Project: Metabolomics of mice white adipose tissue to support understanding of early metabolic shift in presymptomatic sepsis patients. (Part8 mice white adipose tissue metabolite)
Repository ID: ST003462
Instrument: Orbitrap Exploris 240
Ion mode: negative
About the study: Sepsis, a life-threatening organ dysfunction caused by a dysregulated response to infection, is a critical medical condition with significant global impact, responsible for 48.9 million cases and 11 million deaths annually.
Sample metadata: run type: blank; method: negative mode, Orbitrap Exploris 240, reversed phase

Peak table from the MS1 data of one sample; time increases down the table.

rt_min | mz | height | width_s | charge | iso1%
12.04 | 100.953 | 2.9e4 | 20 | - | -
12.05 | 219.951 | 1.0e5 | 11 | - | -
12.05 | 261.900 | 2.9e4 | 7 | - | -
12.05 | 356.130 | 2.9e4 | 3 | - | -
12.05 | 202.929 | 2.6e4 | 7 | - | -
12.06 | 284.878 | 3.2e4 | 20 | - | -
12.06 | 343.893 | 3.1e4 | 18 | - | -
12.06 | 292.883 | 2.5e4 | 5 | - | -
12.07 | 271.874 | 4.1e4 | 26 | - | -
12.07 | 118.993 | 3.6e4 | 16 | - | -
12.07 | 606.788 | 3.6e4 | 5 | - | -
12.07 | 156.895 | 3.5e4 | 31 | - | -
12.07 | 257.905 | 2.5e4 | 9 | - | -
12.07 | 187.873 | 2.5e4 | 5 | - | -
12.08 | 176.949 | 4.7e4 | 42 | - | -
12.08 | 181.907 | 4.4e4 | 39 | - | -
12.08 | 481.793 | 3.9e4 | 7 | - | -
12.08 | 147.935 | 3.5e4 | 9 | - | -
12.08 | 437.814 | 3.5e4 | 9 | - | -
12.08 | 220.945 | 3.0e4 | 12 | - | -
12.08 | 538.801 | 2.9e4 | 5 | - | -
12.08 | 333.864 | 2.7e4 | 7 | - | -
12.08 | 324.846 | 2.6e4 | 5 | - | -
12.09 | 165.844 | 4.7e4 | 220 | - | -
12.09 | 86.947 | 4.1e4 | 12 | - | -
12.09 | 186.934 | 3.7e4 | 25 | - | -
12.09 | 218.869 | 3.3e4 | 4 | - | -
12.09 | 225.799 | 3.2e4 | 5 | - | -
12.09 | 131.935 | 2.8e4 | 7 | - | -
12.09 | 199.851 | 2.6e4 | 7 | - | -
12.10 | 594.838 | 4.0e4 | 18 | - | -
12.10 | 101.981 | 3.3e4 | 14 | - | -
12.11 | 289.895 | 4.6e4 | 88 | - | -
12.11 | 669.750 | 4.3e4 | 45 | - | -
12.11 | 147.942 | 3.4e4 | 10 | - | -
12.11 | 256.867 | 2.7e4 | 6 | - | -
12.11 | 557.870 | 2.7e4 | 6 | - | -
12.13 | 462.878 | 6.6e4 | 9 | - | -
12.13 | 362.941 | 5.1e4 | 208 | - | -
12.13 | 519.778 | 4.3e4 | 13 | - | -
12.13 | 100.905 | 3.5e4 | 4 | - | -
12.13 | 591.762 | 3.4e4 | 16 | - | -
12.13 | 178.949 | 2.7e4 | 6 | - | -
12.13 | 367.877 | 2.6e4 | 6 | - | -
12.14 | 518.831 | 4.5e4 | 52 | - | -
12.14 | 598.854 | 3.7e4 | 6 | - | -
12.14 | 402.851 | 3.4e4 | 4 | - | -
12.14 | 394.818 | 3.4e4 | 14 | - | -
12.14 | 130.984 | 3.3e4 | 11 | - | -
12.14 | 342.825 | 3.0e4 | 11 | - | -
12.14 | 616.767 | 2.9e4 | 6 | - | -
12.14 | 191.937 | 2.8e4 | 11 | - | -
12.14 | 324.908 | 2.5e4 | 18 | - | -
12.15 | 214.926 | 3.1e4 | 18 | - | -
12.15 | 324.846 | 3.0e4 | 5 | - | -
12.15 | 482.811 | 2.6e4 | 35 | - | -
12.16 | 290.890 | 3.3e4 | 9 | - | -
12.16 | 204.974 | 3.3e4 | 9 | - | -
12.16 | 204.897 | 3.1e4 | 9 | - | -
12.16 | 557.814 | 2.8e4 | 13 | - | -
12.17 | 778.709 | 4.5e4 | 3 | - | -
12.17 | 89.941 | 4.5e4 | 43 | - | -
12.17 | 251.938 | 4.3e4 | 56 | - | -
12.17 | 463.890 | 3.5e4 | 6 | - | -
12.17 | 218.952 | 3.4e4 | 37 | - | -
12.17 | 550.800 | 3.4e4 | 14 | - | -
12.17 | 306.908 | 2.7e4 | 11 | - | -
12.17 | 181.977 | 2.6e4 | 9 | - | -
12.18 | 690.750 | 3.7e4 | 9 | - | -
12.18 | 141.936 | 3.6e4 | 45 | - | -
12.18 | 187.098 | 3.1e4 | 14 | - | -
12.18 | 756.741 | 2.7e4 | 8 | - | -
12.19 | 617.768 | 3.3e4 | 8 | - | -
12.19 | 276.896 | 3.2e4 | 31 | - | -
12.19 | 318.891 | 2.5e4 | 7 | - | -
12.20 | 244.884 | 3.1e4 | 14 | - | -
12.20 | 333.865 | 2.9e4 | 5 | - | -
12.21 | 102.934 | 7.5e4 | 7 | - | -
12.21 | 330.899 | 3.9e4 | 20 | - | -
12.21 | 305.871 | 3.3e4 | 14 | - | -
12.21 | 195.904 | 2.9e4 | 7 | - | -
12.22 | 219.951 | 1.0e5 | 10 | - | -
12.22 | 174.926 | 4.2e4 | 17 | - | -
12.22 | 174.961 | 3.1e4 | 11 | - | -
12.22 | 466.796 | 2.6e4 | 12 | - | -
12.23 | 114.949 | 3.3e4 | 6 | - | -
12.23 | 246.908 | 3.2e4 | 4 | - | -
12.23 | 222.841 | 2.9e4 | 5 | - | -
12.23 | 472.812 | 2.9e4 | 4 | - | -
12.23 | 159.947 | 2.6e4 | 7 | - | -
12.25 | 162.934 | 4.0e4 | 16 | - | -
12.25 | 363.882 | 2.6e4 | 5 | - | -
12.25 | 257.906 | 2.5e4 | 11 | - | -
12.26 | 462.878 | 7.4e4 | 32 | - | -
12.26 | 147.942 | 2.7e4 | 3 | - | -
12.26 | 187.873 | 2.5e4 | 5 | - | -
12.27 | 183.856 | 9.1e4 | 3 | - | -
12.27 | 147.935 | 4.4e4 | 28 | - | -
12.27 | 285.853 | 3.9e4 | 38 | - | -
12.27 | 201.867 | 3.8e4 | 7 | - | -
